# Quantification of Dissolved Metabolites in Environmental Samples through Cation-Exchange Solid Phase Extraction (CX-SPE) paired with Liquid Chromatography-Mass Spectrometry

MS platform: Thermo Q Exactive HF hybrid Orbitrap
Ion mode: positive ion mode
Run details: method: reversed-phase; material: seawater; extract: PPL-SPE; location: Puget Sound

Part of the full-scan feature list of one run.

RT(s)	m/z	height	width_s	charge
101	342.213	8.5e5	3	1
101	190.123	8.1e5	3	-
102	192.138	6.9e5	4	-
102	158.962	5.7e5	207	-
103	102.092	1.4e6	5	1
105	156.139	1.8e6	3	1
105	328.161	5.0e5	3	1
106	215.126	9.4e5	5	1
106	155.070	7.8e5	4	-
106	182.985	7.6e5	745	1
106	190.108	9.8e5	3	1
106	173.081	6.6e5	4	-
106	218.139	5.8e5	3	-
107	183.102	6.1e5	6	1
108	130.159	9.8e6	4	1
108	169.086	1.1e6	4	1
108	204.123	7.2e5	3	1
108	232.155	5.4e5	3	1
108	123.081	4.8e5	8	-
110	129.091	8.2e5	3	1
110	111.081	7.9e5	4	1
110	246.170	8.2e5	4	1
111	97.065	1.9e6	4	1
111	153.091	7.6e5	4	1
111	171.102	4.8e5	4	-
114	127.076	1.4e6	4	1
114	167.068	1.3e6	3	1
115	210.059	5.9e5	202	-
115	139.075	4.1e6	3	1
115	174.113	3.4e6	3	1
115	179.068	1.8e6	3	-
115	157.086	5.5e6	3	1
115	202.144	1.8e6	3	1
115	93.070	6.4e5	3	1
116	259.116	7.5e5	3	1
117	99.081	5.3e5	4	-
120	190.108	2.4e6	3	1
120	155.070	1.6e6	3	1
120	173.081	1.3e6	3	1
120	218.139	1.2e6	3	1
120	137.060	1.1e6	3	1
120	195.063	1.0e6	3	1
120	109.065	6.9e5	3	1
121	151.076	7.7e5	4	1
121	123.081	4.8e5	7	1
121	151.092	1.0e6	1	1
122	169.102	1.9e6	2	1
122	151.092	1.7e6	3	1
123	149.024	2.1e6	3	1
123	168.096	8.6e5	3	-
123	150.085	8.3e5	4	-
124	169.086	3.7e6	4	1
124	209.079	6.9e5	5	1
124	232.155	5.8e5	9	1
126	262.165	5.7e5	4	1
126	344.228	5.4e6	4	1
126	327.202	1.4e6	4	1
126	372.260	9.4e5	4	1
127	349.184	2.3e6	4	1
128	141.091	5.5e5	4	1
128	183.102	5.2e5	4	1
128	260.150	4.9e5	4	1
130	358.208	2.1e6	3	1
133	227.176	2.6e6	5	1
135	98.513	9.0e5	213	-
138	154.159	4.8e5	4	1
139	245.186	9.7e5	4	1
141	116.107	9.7e5	4	1
142	131.974	5.9e5	193	-
149	217.107	5.2e5	3	1
149	280.176	4.9e5	3	1
149	113.964	1.9e6	235	-
150	143.997	2.0e6	218	-
150	153.091	5.3e5	6	1
150	109.102	5.7e5	6	-
153	245.186	9.7e5	4	1
154	194.154	2.4e6	4	1
156	225.087	4.8e5	4	-
159	232.155	6.3e5	5	1
159	151.076	5.1e5	4	1
162	158.003	1.4e6	38	-
165	111.081	6.6e5	5	1
165	228.069	7.2e5	282	-
168	393.210	1.2e6	6	1
168	371.228	6.1e5	5	1
169	125.987	3.2e6	406	-
169	388.255	3.1e6	5	1
169	259.148	7.4e5	111	-
169	416.286	5.1e5	5	1
173	173.081	5.6e5	4	1
173	402.234	1.1e6	4	1
173	111.044	8.9e5	4	1
175	318.192	9.3e5	4	1
175	290.160	6.5e5	4	1
176	193.084	1.2e6	6	1
176	153.091	4.1e6	5	1
176	171.102	2.2e6	9	1
176	216.160	1.5e6	5	1
176	188.128	2.2e6	5	1
178	163.133	8.0e6	4	1
